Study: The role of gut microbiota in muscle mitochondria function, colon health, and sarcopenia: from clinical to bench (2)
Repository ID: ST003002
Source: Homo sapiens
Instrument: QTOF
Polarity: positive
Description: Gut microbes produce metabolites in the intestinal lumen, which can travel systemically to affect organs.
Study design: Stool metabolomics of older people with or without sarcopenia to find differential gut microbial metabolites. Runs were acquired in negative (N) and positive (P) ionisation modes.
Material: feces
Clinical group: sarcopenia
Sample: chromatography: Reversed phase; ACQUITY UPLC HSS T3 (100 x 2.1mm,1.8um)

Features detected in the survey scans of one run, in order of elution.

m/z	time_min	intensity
180.978	5.19	1.4e3
401.337	5.19	5.8e2
295.152	5.19	5.0e2
336.217	5.19	4.3e2
277.141	5.19	3.6e2
577.336	5.19	3.1e2
99.980	5.20	3.7e2
209.105	5.20	5.0e2
355.165	5.20	4.6e2
210.112	5.21	3.8e2
575.320	5.22	3.8e2
279.122	5.22	3.5e2
407.279	5.23	1.5e3
429.261	5.23	1.4e3
297.168	5.23	3.6e2
251.163	5.24	5.5e2
107.967	5.24	3.2e2
95.049	5.24	2.8e2
113.060	5.25	4.0e2
293.136	5.25	3.5e2
307.152	5.25	2.9e2
706.358	5.25	9.5e2
319.164	5.25	5.6e2
321.168	5.25	4.5e2
207.138	5.25	3.4e2
365.193	5.26	8.2e2
265.141	5.26	5.3e2
212.166	5.26	3.6e2
339.178	5.26	3.1e2
253.142	5.27	6.4e2
355.262	5.27	5.4e2
281.135	5.27	3.4e2
409.182	5.28	7.8e2
325.200	5.28	5.2e2
255.159	5.28	5.1e2
381.187	5.28	4.0e2
141.091	5.28	2.7e2
327.215	5.28	2.7e2
225.148	5.29	6.9e2
95.086	5.29	5.8e2
267.158	5.29	5.5e2
327.122	5.30	1.2e3
397.183	5.30	1.0e3
81.070	5.30	7.1e2
367.115	5.30	6.5e2
99.044	5.30	3.3e2
223.133	5.30	3.1e2
377.280	5.31	9.9e2
93.070	5.31	3.4e2
211.169	5.32	7.2e2
400.215	5.33	4.1e2
312.217	5.33	3.9e2
281.174	5.34	5.3e2
317.149	5.34	5.0e2
82.998	5.34	4.0e2
85.065	5.34	3.0e2
356.243	5.35	1.2e3
222.147	5.35	5.9e2
195.039	5.35	4.1e2
187.064	5.35	3.5e2
428.300	5.35	2.9e2
223.169	5.35	2.7e2
547.327	5.35	3.2e2
267.195	5.36	8.0e2
307.189	5.36	7.5e2
183.138	5.36	3.0e2
200.165	5.37	9.7e2
361.175	5.37	7.3e2
448.304	5.37	5.9e2
373.273	5.37	4.6e2
309.167	5.37	4.3e2
315.133	5.37	4.0e2
545.310	5.38	4.3e2
127.075	5.38	4.0e2
269.174	5.38	3.2e2
677.315	5.39	5.6e2
274.145	5.40	3.8e2
292.227	5.40	3.4e2
327.215	5.40	2.7e2
276.159	5.40	1.1e3
216.196	5.40	6.6e2
193.121	5.40	4.3e2
367.209	5.41	1.3e3
513.298	5.41	8.2e2
509.382	5.41	6.3e2
99.980	5.43	3.1e2
291.196	5.43	2.6e2
95.049	5.44	3.8e2
251.126	5.45	3.4e2
107.967	5.45	3.1e2
263.163	5.45	2.8e2
529.888	5.45	2.6e2
363.187	5.45	4.4e2
381.187	5.45	3.4e2
312.217	5.46	7.7e2
456.331	5.47	5.4e2
645.289	5.47	5.3e2
347.182	5.47	4.2e2
378.248	5.47	4.1e2
237.148	5.48	5.9e2
383.203	5.48	4.0e2
699.296	5.48	3.2e2
334.295	5.49	6.3e2
317.149	5.50	7.7e2
353.246	5.50	6.4e2
830.574	5.50	1.2e3
445.235	5.50	1.0e3
371.257	5.50	9.0e2
920.506	5.50	7.4e2
851.503	5.50	5.5e2
113.060	5.50	3.3e2
375.107	5.51	1.3e3
347.160	5.51	6.6e2
360.238	5.51	5.9e2
607.311	5.51	3.2e2
411.199	5.52	1.4e3
389.217	5.52	7.5e2
315.134	5.52	5.9e2
334.274	5.52	4.7e2
207.138	5.53	2.8e2
319.164	5.53	2.6e2
331.164	5.54	6.6e2
444.295	5.54	5.3e2
384.216	5.54	5.0e2
549.399	5.54	3.9e2
265.141	5.54	3.5e2
395.197	5.55	1.7e3
209.154	5.55	7.9e2
323.183	5.55	7.8e2
361.175	5.55	6.5e2
272.128	5.55	5.4e2
395.290	5.55	1.5e3
341.193	5.56	3.1e2
261.102	5.56	3.0e2
338.967	5.57	6.5e2
251.125	5.58	4.5e2
86.097	5.58	4.5e2
396.200	5.58	4.1e2
207.158	5.58	3.7e2
379.295	5.59	1.7e3
300.157	5.59	1.6e3
211.133	5.59	6.6e2
575.309	5.59	4.0e2
279.157	5.59	6.8e2
241.105	5.59	4.4e2
99.980	5.60	3.5e2
318.227	5.61	4.5e2
339.178	5.61	3.5e2
107.967	5.61	3.3e2
305.173	5.62	6.6e2
175.028	5.62	3.3e2
377.280	5.62	3.1e2
418.212	5.63	5.2e2
301.119	5.63	2.7e2
130.024	5.64	1.2e3
349.175	5.64	7.8e2
111.000	5.64	5.7e2
93.058	5.64	4.4e2
293.210	5.64	5.5e2
283.190	5.64	4.6e2
311.221	5.65	8.5e2
347.243	5.65	8.0e2
335.220	5.65	3.7e2
225.184	5.65	3.5e2
371.157	5.65	3.4e2
249.146	5.66	6.0e2
127.075	5.66	2.8e2
427.266	5.67	1.7e3
329.149	5.67	4.8e2
255.159	5.67	3.9e2
253.181	5.67	2.6e2
104.993	5.68	5.5e2
386.289	5.68	4.9e2
263.163	5.68	3.4e2
247.169	5.68	3.0e2
261.101	5.68	2.9e2
262.981	5.69	5.9e2
300.217	5.69	4.5e2
240.988	5.69	3.0e2
227.126	5.70	7.2e2
319.164	5.70	2.8e2
428.300	5.71	1.2e3
335.159	5.72	8.8e2
220.094	5.72	3.2e2
204.099	5.73	5.6e2
414.136	5.73	4.9e2
401.276	5.73	3.4e2
223.169	5.73	3.3e2
365.316	5.74	6.6e2
540.273	5.74	4.3e2
781.558	5.75	4.5e2
426.321	5.76	1.3e3
897.520	5.77	4.7e2
516.258	5.77	3.9e2
445.234	5.79	6.6e2
239.163	5.79	5.4e2
317.150	5.79	3.9e2
227.164	5.80	8.8e2
251.163	5.80	3.4e2
237.148	5.80	3.1e2
